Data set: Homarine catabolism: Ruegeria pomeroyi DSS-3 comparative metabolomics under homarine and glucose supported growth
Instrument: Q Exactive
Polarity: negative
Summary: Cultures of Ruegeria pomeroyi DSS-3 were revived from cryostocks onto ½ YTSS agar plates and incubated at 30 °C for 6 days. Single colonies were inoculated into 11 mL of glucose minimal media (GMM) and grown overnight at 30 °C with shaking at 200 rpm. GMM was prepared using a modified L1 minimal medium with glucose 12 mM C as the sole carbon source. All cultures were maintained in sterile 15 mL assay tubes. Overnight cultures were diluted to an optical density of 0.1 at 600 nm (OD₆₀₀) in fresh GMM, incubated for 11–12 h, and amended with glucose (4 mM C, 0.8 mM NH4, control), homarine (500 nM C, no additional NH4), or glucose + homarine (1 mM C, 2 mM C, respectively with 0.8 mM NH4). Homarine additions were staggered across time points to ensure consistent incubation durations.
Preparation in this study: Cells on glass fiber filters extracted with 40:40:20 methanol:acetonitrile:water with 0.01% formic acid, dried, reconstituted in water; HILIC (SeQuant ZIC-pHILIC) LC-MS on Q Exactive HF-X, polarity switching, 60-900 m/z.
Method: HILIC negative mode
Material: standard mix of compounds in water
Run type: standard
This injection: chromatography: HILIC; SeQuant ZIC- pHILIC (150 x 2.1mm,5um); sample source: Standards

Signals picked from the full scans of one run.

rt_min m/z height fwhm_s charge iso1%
24.21 117.0294 1.5e5 69 - -
24.21 126.0660 1.2e5 13 - -
24.21 244.0839 1.1e5 30 - -
24.21 103.0388 9.9e4 55 - -
24.21 201.0412 9.0e4 30 - -
24.21 111.0439 6.2e4 6 - -
24.23 176.0458 4.5e5 82 - -
24.23 139.0139 3.5e5 50 - -
24.23 61.0166 3.1e5 9 - -
24.23 132.0193 2.7e5 82 - -
24.23 112.0140 2.4e5 64 - -
24.23 102.0548 2.1e5 57 - -
24.23 151.0252 1.7e5 13 - -
24.23 106.0159 1.6e5 7 - -
24.23 157.0245 1.6e5 48 - -
24.23 184.0357 1.4e5 35 - -
24.23 90.0183 1.3e5 8 - -
24.23 186.0513 1.2e5 23 - -
24.23 112.0266 1.1e5 27 - -
24.23 125.0709 1.1e5 56 - -
24.23 81.0082 9.7e4 47 - -
24.23 161.0348 9.5e4 53 - -
24.23 95.0602 8.7e4 28 - -
24.23 84.9895 8.2e4 42 - -
24.23 216.0523 6.6e4 19 - -
24.24 103.0024 2.3e5 30 - -
24.24 61.0088 8.7e4 57 - -
24.24 180.9574 7.9e4 13 - -
24.26 63.9612 9.2e4 22 - -
24.26 155.0089 8.3e4 34 - -
24.27 121.0283 1.3e5 12 - -
24.27 61.0142 8.2e4 17 - -
24.27 119.0433 6.1e4 5 - -
24.29 153.0660 1.6e5 97 - -
24.29 172.9760 1.0e5 23 - -
24.32 106.0159 1.0e5 7 - -
24.33 103.0289 8.0e4 31 - -
24.33 231.0886 7.0e4 6 - -
24.35 83.0319 1.2e5 50 - -
24.35 204.0521 1.2e5 34 - -
24.35 105.0181 8.5e4 8 - -
24.35 192.0520 8.0e4 8 - -
24.37 156.0405 3.1e5 71 - -
24.37 169.0247 1.7e5 39 - -
24.37 145.0245 1.2e5 15 - -
24.37 119.0603 7.2e4 5 - -
24.37 226.0475 6.1e4 9 - -
24.38 61.0028 1.2e5 13 - -
24.38 146.0456 5.7e4 8 - -
24.40 247.0835 8.2e4 20 - -
24.40 234.0629 6.9e4 18 - -
24.40 204.0772 6.5e4 6 - -
24.40 171.1382 6.2e4 9 - -
24.41 101.0344 4.5e5 76 - -
24.41 135.0553 3.3e5 79 - -
24.41 159.0402 1.6e5 23 - -
24.41 147.0190 1.5e5 30 - -
24.41 174.0411 9.9e4 59 - -
24.41 141.0488 8.2e4 19 - -
24.41 134.0454 6.3e4 15 - -
24.43 149.0347 4.4e5 83 - -
24.43 128.0342 4.2e5 72 - -
24.43 96.0191 2.5e5 68 - -
24.43 123.0382 2.2e5 60 - -
24.43 171.0403 1.7e5 63 - -
24.43 106.0160 1.4e5 13 - -
24.43 104.0341 1.2e5 49 - -
24.43 109.0225 1.1e5 90 - -
24.43 89.9797 9.5e4 7 - -
24.43 68.0241 8.5e4 41 - -
24.43 137.0710 8.5e4 8 - -
24.43 131.0088 7.3e4 19 - -
24.43 144.0404 6.9e4 8 - -
24.43 143.0089 6.1e4 21 - -
24.43 223.0470 5.8e4 10 - -
24.43 63.9994 5.6e4 7 - -
24.44 143.0452 4.5e5 68 - -
24.44 154.0249 2.7e5 65 - -
24.44 196.0721 1.6e5 47 - -
24.44 93.0446 1.4e5 71 - -
24.44 118.0134 1.2e5 20 - -
24.44 138.0380 1.2e5 47 - -
24.44 195.0881 9.5e4 37 - -
24.44 107.0113 9.0e4 33 - -
24.44 115.9978 6.5e4 19 - -
24.44 119.0433 5.2e4 8 - -
24.46 165.0409 2.9e5 83 - -
24.46 209.0675 2.1e5 76 - -
24.46 176.0651 8.5e4 12 - -
24.46 123.0076 8.0e4 7 - -
24.46 216.0523 6.3e4 7 - -
24.46 201.0412 6.3e4 13 - -
24.48 167.0454 3.0e5 70 - -
24.49 192.0408 1.6e5 46 - -
24.49 193.0361 7.0e4 10 - -
24.49 140.0537 6.8e4 10 - -
24.49 124.0586 5.4e4 11 - -
24.51 99.0269 2.1e5 46 - -
24.51 171.1382 6.6e4 11 - -
24.52 177.0410 3.2e5 83 - -
